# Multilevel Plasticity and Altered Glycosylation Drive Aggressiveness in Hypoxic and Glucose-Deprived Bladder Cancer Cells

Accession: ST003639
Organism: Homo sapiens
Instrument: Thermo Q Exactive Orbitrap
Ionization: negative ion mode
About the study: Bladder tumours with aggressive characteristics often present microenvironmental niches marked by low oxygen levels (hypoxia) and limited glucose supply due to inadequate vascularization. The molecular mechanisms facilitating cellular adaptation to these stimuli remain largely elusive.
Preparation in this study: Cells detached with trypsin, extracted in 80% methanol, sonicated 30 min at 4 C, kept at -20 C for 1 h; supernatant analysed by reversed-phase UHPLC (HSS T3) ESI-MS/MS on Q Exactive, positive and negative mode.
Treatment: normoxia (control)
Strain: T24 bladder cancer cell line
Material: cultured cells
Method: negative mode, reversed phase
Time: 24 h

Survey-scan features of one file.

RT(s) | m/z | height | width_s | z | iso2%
576 | 155.8651 | 3.5e5 | 48 | - | -
576 | 275.1663 | 8.8e4 | 18 | - | -
576 | 154.8682 | 6.6e4 | 45 | - | -
576 | 377.2743 | 6.5e4 | 135 | - | -
576 | 408.9477 | 5.9e4 | 37 | - | -
577 | 406.9506 | 6.5e4 | 45 | - | -
577 | 156.8655 | 6.0e4 | 41 | - | -
580 | 146.9593 | 5.7e4 | 30 | - | -
580 | 146.9744 | 5.4e4 | 29 | - | -
580 | 414.3240 | 4.5e4 | 11 | - | -
581 | 112.9804 | 5.3e4 | 26 | - | -
582 | 187.0134 | 4.7e5 | 142 | - | -
582 | 182.9853 | 2.4e5 | 26 | - | -
582 | 182.9742 | 9.0e4 | 37 | - | -
582 | 146.9551 | 5.6e4 | 38 | - | -
584 | 301.2183 | 1.3e5 | 8 | - | -
584 | 182.9818 | 1.0e5 | 53 | - | -
584 | 415.2650 | 9.4e4 | 7 | - | -
584 | 92.0244 | 4.6e4 | 95 | - | -
585 | 478.2609 | 6.8e4 | 5 | - | -
587 | 299.2600 | 8.1e4 | 8 | - | -
587 | 372.9895 | 7.3e4 | 238 | - | -
587 | 370.9925 | 4.4e4 | 101 | - | -
588 | 576.3345 | 5.0e5 | 8 | 1 | -
588 | 549.3155 | 2.7e5 | 5 | 1 | 31
588 | 239.2022 | 1.0e5 | 8 | - | -
588 | 559.3444 | 9.0e4 | 5 | - | -
588 | 183.0033 | 8.4e4 | 50 | - | -
588 | 513.3390 | 5.4e4 | 5 | - | -
589 | 251.2023 | 5.3e5 | 5 | - | -
591 | 277.2181 | 5.9e5 | 5 | 1 | -
591 | 719.5376 | 1.4e5 | 38 | 1 | -
591 | 112.9907 | 7.1e4 | 30 | - | -
591 | 112.9813 | 5.5e4 | 19 | - | -
592 | 277.1818 | 1.7e5 | 12 | 1 | -
592 | 552.3692 | 1.5e5 | 12 | 1 | -
592 | 748.5149 | 1.2e5 | 62 | 1 | -
593 | 626.3506 | 1.4e5 | 4 | - | -
593 | 399.2766 | 1.3e5 | 5 | - | -
593 | 281.2495 | 5.5e4 | 143 | - | -
595 | 370.2975 | 7.0e4 | 7 | - | -
595 | 113.0175 | 5.9e4 | 47 | - | -
595 | 183.0559 | 5.2e4 | 46 | - | -
595 | 146.9750 | 5.1e4 | 35 | - | -
596 | 239.0602 | 5.6e5 | 5 | - | -
596 | 165.0406 | 2.2e5 | 7 | - | -
596 | 223.0287 | 1.5e5 | 7 | - | -
596 | 339.2164 | 1.4e5 | 7 | - | -
596 | 240.0590 | 6.9e4 | 4 | - | -
596 | 125.8988 | 4.5e4 | 47 | - | -
597 | 334.2247 | 1.9e5 | 7 | - | -
597 | 356.2067 | 1.6e5 | 7 | - | -
597 | 455.2258 | 1.6e5 | 7 | - | -
597 | 307.2056 | 1.2e5 | 7 | - | -
597 | 371.1543 | 7.8e4 | 7 | - | -
599 | 295.1900 | 4.0e5 | 7 | 1 | -
599 | 312.1804 | 3.2e5 | 7 | - | -
599 | 323.1906 | 1.7e5 | 4 | - | -
599 | 140.9799 | 7.9e4 | 108 | - | -
599 | 136.8980 | 5.8e4 | 28 | - | -
599 | 279.2162 | 5.7e4 | 5 | - | -
599 | 128.0346 | 5.3e4 | 160 | - | -
601 | 569.2754 | 5.9e4 | 18 | - | -
604 | 602.3505 | 3.4e5 | 5 | 1 | -
604 | 575.3313 | 1.9e5 | 5 | - | -
604 | 144.9023 | 4.4e4 | 53 | - | -
605 | 128.9962 | 2.0e5 | 124 | - | -
605 | 140.9854 | 1.4e5 | 20 | - | -
607 | 273.0213 | 8.5e4 | 40 | - | -
607 | 294.9832 | 6.0e4 | 159 | - | -
608 | 489.3563 | 2.0e5 | 5 | - | -
611 | 160.9351 | 2.4e5 | 62 | - | -
611 | 230.1402 | 2.0e5 | 88 | - | -
611 | 134.9022 | 6.9e4 | 27 | - | -
611 | 134.8532 | 5.5e4 | 24 | - | -
611 | 182.9240 | 4.5e4 | 19 | - | -
612 | 349.2064 | 3.9e5 | 5 | - | -
612 | 338.1962 | 3.6e5 | 7 | 1 | -
612 | 321.2057 | 3.3e5 | 7 | 1 | -
612 | 299.2237 | 2.5e5 | 5 | - | -
612 | 360.2405 | 2.1e5 | 7 | 1 | -
612 | 437.2147 | 2.0e5 | 5 | - | -
612 | 150.0666 | 1.3e5 | 154 | - | -
612 | 134.0465 | 9.0e4 | 252 | - | -
612 | 218.1036 | 8.0e4 | 80 | - | -
612 | 311.1772 | 6.7e4 | 5 | - | -
612 | 155.0207 | 6.3e4 | 164 | - | -
612 | 159.9387 | 6.0e4 | 53 | - | -
612 | 333.2214 | 5.8e4 | 7 | - | -
612 | 293.1369 | 4.6e4 | 12 | - | -
614 | 283.2652 | 1.9e5 | 132 | - | -
614 | 134.8982 | 7.9e4 | 34 | - | -
614 | 133.0134 | 7.2e4 | 66 | - | -
614 | 146.9591 | 5.4e4 | 38 | - | -
615 | 375.2765 | 6.0e5 | 5 | - | -
615 | 365.2475 | 2.1e5 | 5 | - | -
615 | 182.9852 | 1.6e5 | 12 | - | -
618 | 698.2894 | 6.2e5 | 4 | 1 | -
618 | 269.2132 | 9.4e4 | 9 | - | -
618 | 285.0089 | 4.9e4 | 104 | - | -
